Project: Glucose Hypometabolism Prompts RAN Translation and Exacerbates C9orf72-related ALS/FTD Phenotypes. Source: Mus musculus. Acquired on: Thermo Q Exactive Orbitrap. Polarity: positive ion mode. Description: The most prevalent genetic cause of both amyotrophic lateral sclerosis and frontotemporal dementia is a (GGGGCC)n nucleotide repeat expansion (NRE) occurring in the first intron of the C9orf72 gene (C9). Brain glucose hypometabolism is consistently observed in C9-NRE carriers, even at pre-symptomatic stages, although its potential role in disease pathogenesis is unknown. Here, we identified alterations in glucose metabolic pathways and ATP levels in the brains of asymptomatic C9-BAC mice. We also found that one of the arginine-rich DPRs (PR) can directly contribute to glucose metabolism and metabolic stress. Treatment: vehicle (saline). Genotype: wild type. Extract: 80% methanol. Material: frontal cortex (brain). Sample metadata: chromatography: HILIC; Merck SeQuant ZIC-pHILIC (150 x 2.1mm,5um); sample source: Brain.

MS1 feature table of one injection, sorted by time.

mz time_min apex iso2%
106.065 2.74 3.1e4 -
147.091 2.74 2.7e4 -
492.242 2.74 2.5e4 -
182.138 2.74 2.5e4 -
218.211 2.76 1.8e5 -
293.265 2.76 1.1e5 -
133.085 2.76 9.3e4 -
253.174 2.76 6.4e4 -
234.221 2.76 6.4e4 -
233.078 2.76 6.1e4 -
256.155 2.76 5.8e4 -
185.128 2.76 4.1e4 -
204.105 2.76 2.8e4 -
166.086 2.78 8.7e4 -
336.288 2.78 3.8e4 -
322.184 2.78 3.5e4 -
145.075 2.78 3.2e4 -
313.153 2.78 3.1e4 -
203.108 2.78 2.9e4 -
183.112 2.81 1.8e5 -
170.117 2.81 9.6e4 -
123.091 2.81 9.5e4 -
209.138 2.81 9.2e4 -
178.089 2.81 5.8e4 -
130.122 2.81 5.2e4 -
150.091 2.81 4.9e4 -
231.119 2.81 3.4e4 -
182.190 2.81 2.4e4 -
183.149 2.83 1.5e5 -
172.096 2.83 1.3e5 -
266.174 2.83 6.8e4 -
214.216 2.83 4.2e4 -
244.153 2.83 2.6e4 -
176.127 2.83 2.4e4 -
198.052 2.85 4.1e5 -
239.078 2.85 3.1e5 -
181.025 2.85 1.2e5 -
279.136 2.85 7.2e4 -
246.221 2.85 7.1e4 -
290.247 2.85 4.8e4 -
149.074 2.85 4.7e4 -
317.188 2.85 4.2e4 -
256.226 2.85 3.7e4 -
109.076 2.85 3.3e4 -
296.134 2.85 3.0e4 -
302.231 2.85 2.8e4 -
448.216 2.85 2.4e4 -
139.086 2.87 1.2e5 -
169.075 2.87 1.0e5 -
133.076 2.87 9.3e4 -
186.148 2.87 5.9e4 -
377.315 2.87 5.3e4 -
175.107 2.87 3.1e4 -
279.169 2.90 1.5e5 -
227.174 2.90 6.0e4 -
173.128 2.90 5.3e4 -
163.086 2.90 3.0e4 -
182.081 2.90 2.8e4 -
235.143 2.90 2.5e4 -
210.112 2.92 2.1e5 -
110.060 2.92 1.8e5 -
134.081 2.92 1.4e5 -
144.101 2.92 1.2e5 -
285.093 2.92 1.1e5 -
280.138 2.92 1.0e5 -
226.216 2.92 8.0e4 -
305.152 2.92 7.7e4 -
248.200 2.92 5.8e4 -
232.205 2.92 5.7e4 -
193.109 2.92 5.7e4 -
208.205 2.92 4.8e4 -
181.133 2.92 4.7e4 -
255.169 2.92 4.5e4 -
142.159 2.92 4.3e4 -
376.188 2.92 4.2e4 -
242.210 2.92 3.3e4 -
300.216 2.92 2.4e4 -
161.070 2.92 2.4e4 -
308.257 2.94 3.2e5 -
169.133 2.94 2.6e5 -
244.190 2.94 2.4e5 -
200.200 2.94 2.2e5 -
245.185 2.94 2.1e5 -
220.205 2.94 1.9e5 -
278.247 2.94 1.7e5 -
112.075 2.94 1.4e5 -
172.205 2.94 1.4e5 -
133.085 2.94 1.4e5 -
252.158 2.94 1.2e5 -
165.102 2.94 1.1e5 -
226.179 2.94 1.1e5 -
183.076 2.94 9.9e4 -
288.216 2.94 7.3e4 -
189.052 2.94 7.2e4 -
186.221 2.94 6.3e4 -
154.086 2.94 6.0e4 -
174.112 2.94 5.7e4 -
167.154 2.94 5.5e4 -
306.241 2.94 5.4e4 -
267.131 2.94 5.3e4 -
322.273 2.94 4.6e4 -
212.128 2.94 4.4e4 -
143.081 2.94 4.2e4 -
213.159 2.94 3.6e4 -
127.050 2.94 3.3e4 -
209.128 2.94 2.8e4 -
320.257 2.94 2.7e4 -
184.096 2.94 2.5e4 -
191.057 2.94 2.4e4 -
201.123 2.94 2.3e4 -
323.224 2.96 3.8e5 -
111.091 2.96 3.7e5 -
89.059 2.96 1.2e5 -
142.086 2.96 1.1e5 -
230.174 2.96 9.7e4 -
323.108 2.96 9.5e4 -
217.106 2.96 9.0e4 -
262.215 2.96 7.4e4 -
265.154 2.96 4.7e4 -
202.143 2.96 4.7e4 -
159.082 2.96 4.6e4 -
227.138 2.96 4.3e4 -
218.189 2.96 3.9e4 -
246.206 2.96 3.9e4 -
258.242 2.96 3.7e4 -
342.237 2.96 3.7e4 -
199.143 2.96 3.2e4 -
164.073 2.96 3.0e4 -
238.143 2.99 4.0e4 -
258.205 2.99 3.8e4 -
274.200 2.99 3.8e4 -
187.107 2.99 3.5e4 -
292.226 2.99 3.1e4 -
276.231 2.99 2.9e4 -
248.163 3.01 5.8e4 -
234.184 3.01 5.4e4 -
168.113 3.01 4.8e4 -
281.094 3.01 3.9e4 -
206.139 3.01 2.6e4 -
294.241 3.03 1.1e5 -
156.121 3.03 5.1e4 -
412.208 3.03 2.3e4 -
168.945 3.10 3.2e4 -
295.245 3.10 2.4e4 -
206.190 3.23 4.5e5 -
260.184 3.23 9.9e4 -
231.169 3.23 7.2e4 -
298.095 3.30 2.8e5 -
207.193 3.32 6.1e4 -
132.076 3.32 3.5e4 -
123.050 3.34 1.7e5 -
186.185 3.36 1.1e5 -
247.095 3.36 3.9e4 -
184.060 3.38 2.4e5 -
199.990 3.38 2.4e4 -
123.050 3.40 2.7e5 -
220.169 3.40 1.2e5 -
123.047 3.40 6.2e4 -
146.059 3.40 2.9e4 -
211.118 3.40 2.8e4 -
153.076 3.40 2.5e4 -
123.059 3.42 2.2e5 -
113.070 3.42 1.2e5 -
174.184 3.42 3.3e4 -
684.200 3.42 2.5e4 -
132.065 3.42 2.4e4 -
120.065 3.44 1.1e5 -
79.021 3.44 7.0e4 -
123.043 3.46 3.6e4 -
166.049 3.46 2.7e4 -
127.061 3.46 2.5e4 -
193.177 3.46 2.4e4 -
202.107 3.46 2.3e4 -
119.060 3.48 1.3e5 -
123.068 3.48 7.0e4 -
123.064 3.48 6.4e4 -
131.117 3.48 4.1e4 -
123.018 3.48 3.4e4 -
257.148 3.48 2.8e4 -
123.026 3.48 2.4e4 -
321.165 3.48 2.3e4 -
393.296 3.50 2.8e4 -
79.041 3.53 5.7e4 -
140.143 3.53 3.6e4 -
106.050 3.53 2.9e4 -
537.164 3.53 2.6e4 -
234.161 3.55 4.4e4 -
123.051 3.57 4.2e5 -
236.200 3.57 2.4e5 -
192.174 3.57 1.5e5 -
123.062 3.57 1.1e5 -
153.102 3.57 3.3e4 -
129.102 3.57 3.0e4 -
139.017 3.57 2.5e4 -
161.091 3.59 4.1e5 -
297.101 3.59 1.5e5 -
124.061 3.59 4.1e4 -
98.060 3.59 2.3e4 -
97.039 3.61 4.7e4 -
241.203 3.61 3.5e4 -
213.127 3.61 2.7e4 -
136.039 3.61 2.7e4 -
147.055 3.61 2.3e4 -
154.049 3.63 1.8e5 -
144.065 3.63 1.2e5 -
230.230 3.63 2.6e4 -
191.163 3.63 2.4e4 -
280.226 3.65 3.8e5 -
177.065 3.65 1.7e5 -
144.174 3.65 1.5e5 -
206.153 3.65 8.1e4 -
139.122 3.65 7.3e4 -
185.091 3.65 3.9e4 -
278.210 3.67 7.7e4 -
83.063 3.67 3.2e4 -
204.174 3.67 2.9e4 -
202.179 3.70 1.2e5 -
175.047 3.70 9.6e4 -
158.190 3.70 7.0e4 -
237.203 3.70 4.8e4 -
115.050 3.70 2.4e4 -
150.058 3.72 1.3e5 -
150.127 3.72 8.8e4 -
143.117 3.72 7.9e4 -
264.195 3.72 6.6e4 -
150.077 3.72 5.3e4 -
137.070 3.74 1.1e5 -
194.190 3.74 4.1e4 -
225.195 3.74 3.7e4 -
162.112 3.74 3.2e4 -
152.143 3.74 3.0e4 -
145.985 3.74 2.4e4 -
167.092 3.76 2.6e5 17
191.081 3.79 7.4e4 -
154.097 3.81 6.7e4 -
127.086 3.83 3.0e5 -
169.057 3.83 3.3e4 -
178.158 3.85 1.9e5 -
170.092 3.85 1.0e5 -
218.153 3.85 2.6e4 -
141.102 3.88 3.8e5 -
147.076 3.88 1.8e5 -
133.076 3.88 7.9e4 -
224.127 3.88 5.2e4 -
134.071 3.90 4.9e4 -
188.091 3.92 2.7e4 -
148.096 3.94 3.4e5 -
190.158 3.94 2.7e4 -
226.019 3.94 2.3e4 -
202.216 3.97 5.1e4 -
296.221 3.99 3.7e4 -
126.066 3.99 3.6e4 -
147.091 4.03 2.7e4 -
249.126 4.06 4.4e4 -
192.137 4.08 6.7e4 -
140.070 4.10 4.7e4 -
86.023 4.10 3.5e4 -
100.039 4.12 4.5e4 -
294.205 4.12 2.4e4 -
140.081 4.15 9.1e4 -
302.195 4.15 3.4e4 -
118.122 4.17 2.2e5 -
256.132 4.19 9.3e4 -
188.143 4.22 3.7e4 -
125.107 4.24 6.7e4 -
157.169 4.24 6.2e4 -
170.080 4.24 5.8e4 -
246.242 4.24 2.4e4 -
136.112 4.26 1.4e5 -
120.055 4.26 1.4e5 -
135.055 4.26 3.4e4 -
138.127 4.26 3.3e4 -
141.003 4.28 2.9e4 -
211.126 4.33 4.9e4 -
191.121 4.33 4.6e4 -
106.045 4.33 3.2e4 -
152.081 4.33 2.6e4 -
164.143 4.35 3.7e5 -
149.070 4.35 1.2e5 -
174.148 4.35 1.1e5 -
202.143 4.35 4.0e4 -
199.079 4.40 6.2e4 -
253.111 4.42 2.4e4 -
253.198 4.44 4.7e4 -
208.127 4.44 3.6e4 -
162.127 4.49 7.5e4 -
295.164 4.49 3.9e4 -
214.122 4.49 2.6e4 -
328.210 4.51 3.4e5 -
252.195 4.51 2.9e5 -
252.108 4.51 2.2e5 -
178.122 4.53 3.0e5 -
167.081 4.53 1.0e5 -
217.154 4.53 5.1e4 -
138.066 4.53 2.5e4 -
191.081 4.53 2.4e4 -
130.153 4.55 8.0e4 -
122.060 4.55 5.6e4 -
133.105 4.55 3.9e4 -
130.151 4.55 3.1e4 -
204.138 4.55 2.7e4 -
212.072 4.55 2.4e4 -
130.153 4.60 1.2e5 -
166.122 4.60 3.4e4 -
142.086 4.62 7.1e4 -
116.070 4.64 4.0e5 -
241.090 4.64 2.6e4 -
186.075 4.64 2.5e4 -
176.143 4.66 4.3e4 -
444.893 4.66 3.0e4 -
125.090 4.71 4.8e4 -
130.167 4.71 3.1e4 -
162.008 4.71 2.6e4 -
128.081 4.71 2.4e4 -
194.153 4.73 3.9e5 -
118.122 4.73 3.6e5 -
130.155 4.73 1.0e5 -
244.153 4.73 8.8e4 -
186.127 4.73 5.4e4 -
121.064 4.73 2.9e4 -
319.063 4.75 1.1e5 -
199.079 4.75 4.8e4 -
145.097 4.75 3.8e4 -
156.998 4.75 3.1e4 -
151.130 4.75 2.8e4 -
266.138 4.77 3.7e4 -
297.082 4.80 2.8e5 -
201.138 4.80 1.4e5 -
174.185 4.80 8.4e4 -
155.154 4.80 4.0e4 -
248.163 4.80 3.9e4 -
122.081 4.80 3.0e4 -
208.990 4.80 2.8e4 -
284.163 4.82 1.4e5 -
293.169 4.82 1.3e5 -
195.156 4.82 6.4e4 -
264.158 4.82 5.4e4 -
314.180 4.82 4.1e4 -
235.104 4.82 2.5e4 -
273.072 4.84 4.4e5 7
240.101 4.84 3.8e5 -
111.044 4.84 6.2e4 -
162.076 4.84 2.9e4 -
176.106 4.84 2.9e4 -
184.107 4.84 2.3e4 -
155.070 4.86 2.3e5 -
279.080 4.86 5.0e4 -
200.106 4.86 4.5e4 -
199.096 4.86 3.7e4 -
83.063 4.86 3.6e4 -
253.141 4.86 2.5e4 -
79.989 4.86 2.4e4 -
222.004 4.89 4.9e4 -
199.038 4.89 3.2e4 -
266.174 4.89 3.1e4 -
278.139 4.89 3.1e4 -
248.112 4.89 3.0e4 -
377.144 4.91 5.8e4 -
223.057 4.91 2.9e4 -
83.058 4.93 3.3e4 -
285.167 4.93 2.9e4 -
263.153 4.93 2.7e4 -
232.168 4.97 1.1e5 -
272.086 4.97 2.8e4 -
208.074 4.97 2.4e4 -
115.123 4.97 2.3e4 -
210.112 5.00 1.8e5 -
182.190 5.00 5.2e4 -
234.158 5.00 4.9e4 -
193.133 5.00 4.7e4 -
203.154 5.00 4.4e4 -
176.139 5.00 3.3e4 -
167.048 5.00 3.1e4 -
316.079 5.00 2.4e4 -
129.146 5.00 2.3e4 -
83.057 5.02 3.5e4 -
233.172 5.02 3.1e4 -
244.226 5.02 2.8e4 -
263.138 5.02 2.5e4 -
150.112 5.04 2.1e5 -
136.050 5.04 5.2e4 -
127.061 5.04 2.4e4 -
83.063 5.06 3.9e4 -
177.138 5.06 3.2e4 -
202.179 5.06 2.9e4 -
202.107 5.06 2.9e4 -
372.076 5.08 2.7e5 -
371.079 5.08 1.0e5 -
144.927 5.08 9.1e4 -
250.179 5.08 7.0e4 -
415.264 5.08 6.7e4 -
148.111 5.08 4.3e4 -
168.945 5.08 4.1e4 -
293.102 5.10 1.5e5 -
390.087 5.10 8.9e4 -
188.127 5.10 7.8e4 -
188.200 5.10 4.5e4 -
211.180 5.10 4.3e4 -
250.142 5.10 4.1e4 -
173.128 5.10 3.8e4 -
